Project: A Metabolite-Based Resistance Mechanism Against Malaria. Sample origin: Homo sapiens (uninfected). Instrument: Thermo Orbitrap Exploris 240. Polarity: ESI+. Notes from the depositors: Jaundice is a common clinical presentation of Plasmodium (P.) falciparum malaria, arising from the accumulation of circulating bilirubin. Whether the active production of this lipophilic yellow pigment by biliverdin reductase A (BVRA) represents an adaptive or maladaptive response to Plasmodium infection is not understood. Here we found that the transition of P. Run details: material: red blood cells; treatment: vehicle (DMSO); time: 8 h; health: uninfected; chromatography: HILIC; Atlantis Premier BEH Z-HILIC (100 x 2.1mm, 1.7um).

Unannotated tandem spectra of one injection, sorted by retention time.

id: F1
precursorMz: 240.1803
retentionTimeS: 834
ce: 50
mz_array: [50.4220, 70.0786, 82.9019, 111.1586]
intensity_array: [100.0, 85.0, 92.2, 91.7]

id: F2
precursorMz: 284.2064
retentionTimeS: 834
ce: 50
mz_array: [71.0622, 82.5840, 93.3174, 175.6764, 196.6171]
intensity_array: [78.1, 83.5, 87.5, 100.0, 88.8]

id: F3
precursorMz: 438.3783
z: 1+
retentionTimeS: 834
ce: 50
mz_array: [53.2062, 74.4820, 136.4577, 157.5959, 277.4682]
intensity_array: [97.7, 88.6, 97.2, 100.0, 98.6]

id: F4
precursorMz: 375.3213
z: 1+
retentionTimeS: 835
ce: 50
mz_array: [54.7175, 69.3586, 86.0473, 111.2524, 145.9853, 197.8274]
intensity_array: [98.7, 98.4, 90.1, 100.0, 86.6, 91.9]

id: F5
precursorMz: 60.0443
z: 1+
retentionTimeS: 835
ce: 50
mz_array: [42.0338, 43.0178, 60.0443]
intensity_array: [2.0, 34.2, 100.0]

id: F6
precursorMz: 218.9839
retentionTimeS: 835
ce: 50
mz_array: [65.8544, 67.8020, 94.2589]
intensity_array: [80.3, 76.7, 100.0]

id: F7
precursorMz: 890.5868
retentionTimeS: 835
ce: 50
mz_array: [110.0713, 120.0809, 122.0699, 129.1028, 561.1094, 875.6821]
intensity_array: [100.0, 32.8, 26.2, 49.2, 25.3, 28.1]

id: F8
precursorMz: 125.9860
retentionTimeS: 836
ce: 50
mz_array: [50.4659, 68.7819, 76.8672, 84.9600, 89.2265, 99.4688, 108.0444, 117.5717]
intensity_array: [26.7, 25.0, 25.4, 37.4, 26.1, 32.4, 100.0, 27.5]

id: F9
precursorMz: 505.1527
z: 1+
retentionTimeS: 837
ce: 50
mz_array: [58.0651, 60.0808, 95.0602, 127.0325, 186.1056, 219.0699, 235.0650, 294.1385, 358.0999, 374.0960]
intensity_array: [93.8, 55.4, 70.0, 70.2, 55.1, 64.7, 82.4, 54.1, 86.0, 100.0]

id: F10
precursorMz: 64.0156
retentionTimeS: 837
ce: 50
mz_array: [52.3890]
intensity_array: [100.0]

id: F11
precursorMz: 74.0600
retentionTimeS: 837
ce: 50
mz_array: [46.0650, 74.0601]
intensity_array: [100.0, 9.8]

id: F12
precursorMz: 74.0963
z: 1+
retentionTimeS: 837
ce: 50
mz_array: [46.0651, 74.0964]
intensity_array: [11.1, 100.0]

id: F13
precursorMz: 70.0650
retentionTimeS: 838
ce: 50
mz_array: [62.1551, 70.0650]
intensity_array: [11.0, 100.0]

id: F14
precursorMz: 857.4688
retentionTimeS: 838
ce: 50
mz_array: [540.1593]
intensity_array: [100.0]

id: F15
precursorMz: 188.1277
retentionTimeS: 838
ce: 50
mz_array: [105.1494]
intensity_array: [100.0]

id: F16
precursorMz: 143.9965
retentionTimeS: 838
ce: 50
mz_array: [48.0438, 72.0808, 87.9166, 98.0608, 100.1129, 126.0551, 128.8286, 135.8610]
intensity_array: [33.2, 100.0, 30.6, 52.7, 35.2, 37.6, 33.0, 32.7]

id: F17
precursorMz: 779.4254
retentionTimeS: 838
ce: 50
mz_array: [635.3164]
intensity_array: [100.0]

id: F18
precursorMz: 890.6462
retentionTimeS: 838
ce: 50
mz_array: [94.0424, 110.0707, 129.1025, 194.9017, 210.0170, 308.2017]
intensity_array: [20.3, 100.0, 30.8, 20.5, 21.7, 22.6]

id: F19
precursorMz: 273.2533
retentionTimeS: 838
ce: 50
mz_array: [88.9106, 146.6048, 167.0736, 212.2780]
intensity_array: [83.4, 100.0, 95.0, 88.9]

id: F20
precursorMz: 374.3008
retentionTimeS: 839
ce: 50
mz_array: [51.0584, 54.1684, 63.3831, 186.6898, 249.7197, 256.5067]
intensity_array: [78.3, 93.8, 100.0, 94.5, 96.9, 95.3]

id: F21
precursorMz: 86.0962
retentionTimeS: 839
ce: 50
mz_array: [55.1187, 86.0966]
intensity_array: [24.1, 100.0]

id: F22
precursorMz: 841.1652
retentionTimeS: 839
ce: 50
mz_array: [93.0442, 110.0715, 522.4808, 635.9819]
intensity_array: [28.6, 100.0, 26.7, 29.1]

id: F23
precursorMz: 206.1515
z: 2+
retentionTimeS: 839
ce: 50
mz_array: [69.0567, 78.7914, 89.2184, 140.0698, 208.7222, 222.4734]
intensity_array: [94.5, 88.2, 83.0, 87.1, 99.2, 100.0]

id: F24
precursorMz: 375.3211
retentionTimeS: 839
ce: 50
mz_array: [108.7938, 226.0849]
intensity_array: [100.0, 97.1]

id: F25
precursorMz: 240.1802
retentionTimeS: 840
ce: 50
mz_array: [63.0780, 69.2561, 71.4726, 74.2126, 78.2394, 182.1771]
intensity_array: [96.4, 100.0, 97.8, 87.2, 87.3, 86.4]

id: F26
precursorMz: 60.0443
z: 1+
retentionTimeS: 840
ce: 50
mz_array: [42.0338, 43.0178, 60.0443]
intensity_array: [1.9, 36.5, 100.0]

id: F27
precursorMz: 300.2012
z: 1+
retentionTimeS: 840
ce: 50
mz_array: [74.6086, 89.0599, 97.5924, 115.8136, 116.7013, 119.6801, 157.9497]
intensity_array: [69.2, 100.0, 56.2, 55.3, 59.0, 65.9, 64.1]

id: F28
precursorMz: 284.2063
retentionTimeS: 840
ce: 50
mz_array: [63.6739, 90.9375, 98.6689, 104.4256]
intensity_array: [85.5, 99.6, 100.0, 88.1]

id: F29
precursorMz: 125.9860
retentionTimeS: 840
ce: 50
mz_array: [65.0119, 84.9594, 108.0443]
intensity_array: [34.9, 62.6, 100.0]

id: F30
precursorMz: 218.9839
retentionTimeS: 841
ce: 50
mz_array: [61.4792, 74.0378, 99.7585, 157.8018]
intensity_array: [93.2, 86.0, 100.0, 83.0]

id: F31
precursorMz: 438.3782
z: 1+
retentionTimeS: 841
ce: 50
mz_array: [53.8249, 88.0939, 277.3908]
intensity_array: [93.6, 91.3, 100.0]

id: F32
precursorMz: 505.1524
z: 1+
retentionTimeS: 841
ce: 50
mz_array: [58.8903, 140.8306, 272.1064, 286.1468]
intensity_array: [92.1, 90.3, 86.4, 100.0]

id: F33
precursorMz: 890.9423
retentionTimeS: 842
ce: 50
mz_array: [99.4109, 110.0715, 120.0805, 129.1024, 131.2921, 154.4994, 190.2622]
intensity_array: [22.8, 100.0, 35.5, 37.9, 23.1, 29.1, 28.6]

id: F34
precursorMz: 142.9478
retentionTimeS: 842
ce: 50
mz_array: [44.9445, 72.0806, 100.1122, 112.8754]
intensity_array: [27.5, 69.4, 100.0, 32.2]

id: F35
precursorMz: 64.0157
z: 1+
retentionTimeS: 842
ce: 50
mz_array: [50.0482, 51.5193]
intensity_array: [100.0, 99.5]

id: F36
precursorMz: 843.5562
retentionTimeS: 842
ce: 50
mz_array: [110.0712, 400.0961, 434.3816, 562.0005]
intensity_array: [100.0, 32.0, 31.7, 34.1]

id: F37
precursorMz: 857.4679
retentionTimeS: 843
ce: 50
mz_array: [495.6060, 708.6077]
intensity_array: [86.8, 100.0]

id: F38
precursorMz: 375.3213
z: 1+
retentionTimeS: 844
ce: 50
mz_array: [63.5596, 173.5041, 301.4159]
intensity_array: [100.0, 82.4, 89.5]

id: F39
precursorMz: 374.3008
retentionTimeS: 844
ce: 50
mz_array: [51.0855, 66.8132, 79.3067, 94.1839, 126.5497, 183.0359]
intensity_array: [94.4, 83.7, 82.5, 85.4, 100.0, 79.9]

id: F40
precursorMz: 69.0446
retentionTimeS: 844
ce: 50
mz_array: [59.0817, 69.0446]
intensity_array: [10.2, 100.0]

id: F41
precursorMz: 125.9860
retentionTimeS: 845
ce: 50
mz_array: [42.0546, 81.0339, 84.9600, 97.9522, 108.0446]
intensity_array: [38.6, 42.9, 52.5, 40.5, 100.0]

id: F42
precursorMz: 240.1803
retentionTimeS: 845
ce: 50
mz_array: [50.9099, 50.9788, 51.5302, 60.8662, 71.2099, 100.6297, 130.4444]
intensity_array: [76.6, 79.0, 76.0, 100.0, 95.1, 92.7, 83.5]

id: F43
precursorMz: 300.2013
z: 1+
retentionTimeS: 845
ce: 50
mz_array: [51.3036, 52.6908, 62.3662, 89.0596, 141.1363, 239.2847]
intensity_array: [65.9, 82.9, 67.4, 100.0, 69.8, 61.0]

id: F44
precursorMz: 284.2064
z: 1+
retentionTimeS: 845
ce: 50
mz_array: [53.7291, 65.1448, 121.0398, 138.0720, 150.5243, 155.3511]
intensity_array: [84.3, 86.9, 87.5, 90.9, 85.5, 100.0]

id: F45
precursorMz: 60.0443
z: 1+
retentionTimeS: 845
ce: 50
mz_array: [42.0337, 43.0178, 60.0443]
intensity_array: [1.8, 35.8, 100.0]

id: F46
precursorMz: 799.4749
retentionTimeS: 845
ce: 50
mz_array: [86.0960, 103.0424, 110.0714, 393.3445]
intensity_array: [33.9, 27.5, 100.0, 28.4]

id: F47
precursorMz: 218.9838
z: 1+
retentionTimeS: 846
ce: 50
mz_array: [72.1868, 136.9320, 154.9411, 205.4281]
intensity_array: [75.3, 100.0, 79.0, 74.3]

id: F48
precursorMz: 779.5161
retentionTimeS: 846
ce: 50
mz_array: [1171.0585, 2364.2786]
intensity_array: [92.0, 100.0]

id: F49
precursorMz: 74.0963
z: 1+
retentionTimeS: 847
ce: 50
mz_array: [46.0651, 74.0964]
intensity_array: [10.0, 100.0]

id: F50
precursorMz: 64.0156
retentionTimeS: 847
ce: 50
mz_array: [42.6417, 44.0900, 51.9003, 61.9297]
intensity_array: [95.3, 85.0, 100.0, 96.4]

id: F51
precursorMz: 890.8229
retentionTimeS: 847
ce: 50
mz_array: [423.1521, 494.4555, 527.6877, 564.0572, 567.1315, 608.7396, 669.6925, 677.3624, 745.6344, 875.0928]
intensity_array: [81.9, 87.4, 88.1, 82.7, 80.6, 88.3, 81.6, 84.8, 100.0, 78.7]

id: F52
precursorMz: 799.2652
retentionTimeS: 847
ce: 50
mz_array: [798.7862, 922.4265]
intensity_array: [100.0, 73.3]

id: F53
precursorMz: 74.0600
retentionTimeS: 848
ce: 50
mz_array: [46.0651, 74.0601]
intensity_array: [100.0, 8.4]

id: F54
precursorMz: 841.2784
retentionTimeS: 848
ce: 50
mz_array: [841.0522, 1336.7407, 2978.1123, 4915.3628]
intensity_array: [100.0, 73.6, 79.6, 89.6]

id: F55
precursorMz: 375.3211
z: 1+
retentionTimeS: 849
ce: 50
mz_array: [55.0717, 97.0572, 106.9070, 128.9039, 136.9742, 157.0148, 199.1038, 250.9930, 255.9346, 311.0426]
intensity_array: [82.4, 83.4, 93.6, 90.4, 82.6, 82.4, 95.4, 93.6, 93.8, 100.0]

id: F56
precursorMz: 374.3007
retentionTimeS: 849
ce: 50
mz_array: [127.0331, 143.9370, 243.9881, 326.8323]
intensity_array: [81.4, 85.1, 100.0, 94.0]

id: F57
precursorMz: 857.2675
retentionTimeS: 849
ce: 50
mz_array: [402.1893, 779.1579]
intensity_array: [92.9, 100.0]

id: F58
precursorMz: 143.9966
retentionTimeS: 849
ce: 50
mz_array: [72.0808, 96.0441]
intensity_array: [100.0, 54.2]

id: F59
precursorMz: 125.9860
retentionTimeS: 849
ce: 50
mz_array: [54.4676, 63.8664, 78.4593, 104.4075, 108.0446, 109.3538, 110.6647, 122.5685]
intensity_array: [34.2, 29.7, 31.0, 30.5, 100.0, 37.2, 28.4, 29.6]

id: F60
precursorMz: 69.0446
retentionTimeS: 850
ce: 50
mz_array: [43.7924, 69.0448]
intensity_array: [11.7, 100.0]

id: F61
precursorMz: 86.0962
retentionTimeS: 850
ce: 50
mz_array: [86.0598, 86.0965]
intensity_array: [21.2, 100.0]

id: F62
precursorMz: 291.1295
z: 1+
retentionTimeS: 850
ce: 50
mz_array: [70.0605, 70.0651, 102.0861, 187.2285, 253.8785]
intensity_array: [58.3, 100.0, 53.5, 60.3, 57.9]

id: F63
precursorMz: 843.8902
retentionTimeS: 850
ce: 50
mz_array: [90.9277, 110.0713, 164.8593, 484.5675]
intensity_array: [33.3, 100.0, 33.2, 42.5]

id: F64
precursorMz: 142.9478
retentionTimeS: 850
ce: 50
mz_array: [53.9341, 72.0808, 89.0296, 100.1123]
intensity_array: [24.5, 47.8, 29.6, 100.0]

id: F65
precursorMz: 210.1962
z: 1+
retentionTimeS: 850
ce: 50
mz_array: [60.0808, 70.6905, 80.6529, 94.4774, 151.0394]
intensity_array: [88.0, 72.4, 71.8, 100.0, 87.7]

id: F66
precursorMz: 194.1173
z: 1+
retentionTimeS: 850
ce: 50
mz_array: [58.0653, 107.0492, 127.9415, 135.0440, 194.1181]
intensity_array: [32.2, 17.9, 6.4, 100.0, 45.8]

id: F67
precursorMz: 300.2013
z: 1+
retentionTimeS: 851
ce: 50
mz_array: [84.9807, 93.0714, 133.0845, 236.4700]
intensity_array: [90.6, 95.8, 100.0, 81.7]

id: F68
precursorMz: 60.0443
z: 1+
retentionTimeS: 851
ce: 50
mz_array: [42.0338, 43.0178, 60.0443]
intensity_array: [2.0, 34.8, 100.0]

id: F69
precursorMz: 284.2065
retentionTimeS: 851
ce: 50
mz_array: [60.5249, 64.8347, 79.8678, 132.8398, 237.6529, 240.2506]
intensity_array: [85.1, 83.1, 99.8, 100.0, 83.9, 87.0]

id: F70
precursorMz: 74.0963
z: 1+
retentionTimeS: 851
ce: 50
mz_array: [46.0651, 74.0964]
intensity_array: [10.2, 100.0]

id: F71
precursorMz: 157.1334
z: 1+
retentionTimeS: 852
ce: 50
mz_array: [82.8203, 101.0557, 134.0344]
intensity_array: [85.3, 100.0, 78.2]

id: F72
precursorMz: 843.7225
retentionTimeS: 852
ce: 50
mz_array: [110.0714, 120.0810, 129.1029, 396.9038, 409.2172]
intensity_array: [100.0, 33.4, 47.9, 45.0, 38.4]

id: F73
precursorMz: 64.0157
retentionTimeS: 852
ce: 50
mz_array: [43.5655, 60.5352]
intensity_array: [88.6, 100.0]

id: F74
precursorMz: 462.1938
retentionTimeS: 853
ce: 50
mz_array: [57.0307, 60.7658, 104.4825, 181.7253, 255.1562, 410.0430]
intensity_array: [81.2, 81.8, 92.7, 94.3, 87.8, 100.0]

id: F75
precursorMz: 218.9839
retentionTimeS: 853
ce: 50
mz_array: [52.5571, 72.1871, 116.0824, 202.4043]
intensity_array: [93.1, 100.0, 99.2, 96.1]

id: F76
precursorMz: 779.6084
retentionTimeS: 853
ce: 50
mz_array: [550.1351]
intensity_array: [100.0]

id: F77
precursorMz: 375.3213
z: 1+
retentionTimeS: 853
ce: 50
mz_array: [53.4524, 78.6144]
intensity_array: [96.7, 100.0]

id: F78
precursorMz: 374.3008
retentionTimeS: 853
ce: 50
mz_array: [74.7017, 76.8754, 114.2148, 136.9456, 145.5177, 264.5620, 278.3479]
intensity_array: [87.4, 88.6, 78.8, 100.0, 98.5, 85.0, 83.0]

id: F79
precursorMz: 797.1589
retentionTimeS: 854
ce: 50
mz_array: [977.6840, 2641.3325, 3524.8677]
intensity_array: [85.7, 96.3, 100.0]

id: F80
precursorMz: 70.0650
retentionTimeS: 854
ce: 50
mz_array: [70.0651]
intensity_array: [100.0]

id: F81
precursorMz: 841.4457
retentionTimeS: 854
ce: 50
mz_array: [3781.5007, 4342.2954]
intensity_array: [95.6, 100.0]

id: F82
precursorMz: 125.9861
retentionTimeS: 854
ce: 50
mz_array: [69.9852, 80.0495, 84.9597, 108.0445]
intensity_array: [69.0, 77.9, 83.2, 100.0]

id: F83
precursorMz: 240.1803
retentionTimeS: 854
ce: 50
mz_array: [50.1328, 53.1384, 54.5214, 165.2160, 228.4201]
intensity_array: [60.9, 56.5, 50.4, 55.8, 100.0]

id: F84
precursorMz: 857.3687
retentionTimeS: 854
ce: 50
mz_array: [617.5360]
intensity_array: [100.0]

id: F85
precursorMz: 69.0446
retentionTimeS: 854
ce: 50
mz_array: [40.4762, 47.1392, 54.9569, 69.0446]
intensity_array: [10.3, 10.8, 9.5, 100.0]

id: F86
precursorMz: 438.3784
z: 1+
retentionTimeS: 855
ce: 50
mz_array: [81.4752, 303.4166]
intensity_array: [100.0, 96.5]

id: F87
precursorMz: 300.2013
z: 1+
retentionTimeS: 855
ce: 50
mz_array: [59.3066, 123.3641, 238.6898]
intensity_array: [94.0, 98.2, 100.0]

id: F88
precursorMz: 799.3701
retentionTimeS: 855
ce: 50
mz_array: [84.0809, 86.0965, 104.0527, 110.0715, 120.0807, 129.1023, 158.8478, 650.2850]
intensity_array: [74.9, 31.9, 31.0, 100.0, 50.1, 38.7, 25.3, 27.8]

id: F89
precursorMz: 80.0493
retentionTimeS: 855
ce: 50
mz_array: [80.0495]
intensity_array: [100.0]

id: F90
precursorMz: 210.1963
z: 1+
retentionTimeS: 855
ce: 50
mz_array: [56.8203, 70.2169, 94.5432, 95.2099, 102.6694, 119.1862]
intensity_array: [100.0, 78.0, 72.9, 78.0, 74.3, 83.5]

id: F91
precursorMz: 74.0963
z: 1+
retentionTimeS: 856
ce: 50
mz_array: [46.0651, 74.0964]
intensity_array: [10.3, 100.0]

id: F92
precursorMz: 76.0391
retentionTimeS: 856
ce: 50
mz_array: [41.6113, 54.3257, 76.0393]
intensity_array: [47.4, 55.5, 100.0]

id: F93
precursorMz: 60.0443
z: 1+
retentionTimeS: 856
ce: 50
mz_array: [42.0338, 43.0178, 60.0443]
intensity_array: [1.5, 35.3, 100.0]

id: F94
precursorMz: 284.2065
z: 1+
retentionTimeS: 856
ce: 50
mz_array: [179.8186, 225.0465, 231.6099]
intensity_array: [100.0, 86.6, 92.5]

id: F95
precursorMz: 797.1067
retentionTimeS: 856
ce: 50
mz_array: [84.0808, 86.0961, 110.0715, 125.0402, 141.1037, 559.3687]
intensity_array: [65.3, 46.5, 100.0, 34.2, 36.5, 37.4]

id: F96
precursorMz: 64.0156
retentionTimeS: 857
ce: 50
mz_array: [42.3768, 44.4940, 46.0285, 48.3528, 48.4473, 49.0441, 52.9552, 55.1496, 55.7433, 64.0160]
intensity_array: [100.0, 94.6, 82.8, 82.7, 87.4, 86.4, 84.0, 85.3, 83.1, 87.6]

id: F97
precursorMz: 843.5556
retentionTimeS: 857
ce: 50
mz_array: [110.0711, 123.9468, 129.1023, 241.9586]
intensity_array: [100.0, 16.6, 31.2, 16.9]

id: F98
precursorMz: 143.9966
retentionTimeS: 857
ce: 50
mz_array: [59.0773, 72.0810, 98.0599, 119.1201]
intensity_array: [35.6, 100.0, 45.9, 32.5]

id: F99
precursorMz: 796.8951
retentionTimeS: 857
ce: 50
mz_array: [84.0807, 110.0715, 112.3095, 152.8136]
intensity_array: [100.0, 99.3, 39.5, 41.2]

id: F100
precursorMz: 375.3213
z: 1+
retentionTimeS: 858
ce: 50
mz_array: [56.9588, 126.8836, 162.1825, 248.3059, 350.2766]
intensity_array: [89.1, 94.4, 95.4, 92.7, 100.0]

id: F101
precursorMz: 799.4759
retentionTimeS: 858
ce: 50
mz_array: [624.9146]
intensity_array: [100.0]

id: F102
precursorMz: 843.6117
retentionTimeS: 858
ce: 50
mz_array: [110.0711, 129.1030, 207.8379, 470.4643, 547.7242, 592.5701, 732.2833]
intensity_array: [100.0, 21.5, 18.6, 18.8, 17.7, 24.0, 19.5]

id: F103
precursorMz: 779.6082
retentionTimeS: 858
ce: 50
mz_array: [779.4429, 2116.7583, 2928.2485]
intensity_array: [93.2, 86.4, 100.0]

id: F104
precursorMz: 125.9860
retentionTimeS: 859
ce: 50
mz_array: [51.9084, 84.9605, 108.0444]
intensity_array: [44.7, 48.7, 100.0]

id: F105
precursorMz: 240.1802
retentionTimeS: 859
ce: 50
mz_array: [101.4230, 199.4823, 225.3024, 228.4175]
intensity_array: [68.9, 72.9, 83.9, 100.0]

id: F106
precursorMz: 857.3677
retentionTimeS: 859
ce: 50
mz_array: [410.8346, 528.4933]
intensity_array: [96.1, 100.0]

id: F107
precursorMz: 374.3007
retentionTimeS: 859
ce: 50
mz_array: [57.9134, 168.2153, 361.6509, 362.0793]
intensity_array: [81.1, 86.4, 100.0, 84.6]

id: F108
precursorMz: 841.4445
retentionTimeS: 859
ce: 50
mz_array: [2247.3130, 2291.6375, 5313.3608]
intensity_array: [100.0, 88.1, 92.4]

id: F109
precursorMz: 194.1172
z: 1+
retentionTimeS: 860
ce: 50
mz_array: [58.0651, 84.0212, 107.0494, 135.0440, 194.1173]
intensity_array: [32.8, 5.7, 23.2, 100.0, 55.7]

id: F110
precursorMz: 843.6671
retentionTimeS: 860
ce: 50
mz_array: [773.3735]
intensity_array: [100.0]

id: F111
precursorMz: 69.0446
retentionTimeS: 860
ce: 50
mz_array: [44.6675, 45.0724, 49.3918, 53.8312, 61.0368, 69.0446]
intensity_array: [9.4, 9.5, 8.9, 9.1, 9.4, 100.0]

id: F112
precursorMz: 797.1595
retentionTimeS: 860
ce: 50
mz_array: [84.0809, 86.0967, 110.0716, 120.0387, 129.1023, 457.4539]
intensity_array: [38.5, 29.8, 100.0, 28.1, 35.9, 30.6]

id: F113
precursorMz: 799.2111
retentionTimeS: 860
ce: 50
mz_array: [84.0808, 86.0965, 110.0713, 120.0809, 129.1023, 786.1784]
intensity_array: [60.4, 66.0, 100.0, 27.7, 54.7, 25.8]

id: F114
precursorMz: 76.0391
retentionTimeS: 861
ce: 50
mz_array: [54.3085, 58.4119, 76.0392]
intensity_array: [75.3, 88.0, 100.0]

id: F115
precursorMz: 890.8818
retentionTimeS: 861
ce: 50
mz_array: [468.7930]
intensity_array: [100.0]

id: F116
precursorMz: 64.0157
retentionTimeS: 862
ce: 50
mz_array: [40.8742, 43.6375, 44.1621, 45.8306, 46.3594, 52.8525, 55.0786, 57.7999, 59.1688, 60.0678]
intensity_array: [81.0, 98.3, 84.8, 84.8, 87.4, 100.0, 87.3, 88.1, 85.1, 88.3]

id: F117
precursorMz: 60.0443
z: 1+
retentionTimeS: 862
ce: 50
mz_array: [42.0337, 43.0178, 60.0443]
intensity_array: [1.7, 37.6, 100.0]

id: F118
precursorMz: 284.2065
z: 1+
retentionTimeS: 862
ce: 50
mz_array: [76.4402, 116.6500, 167.7659, 210.7389, 258.4894]
intensity_array: [84.2, 80.1, 82.3, 80.9, 100.0]
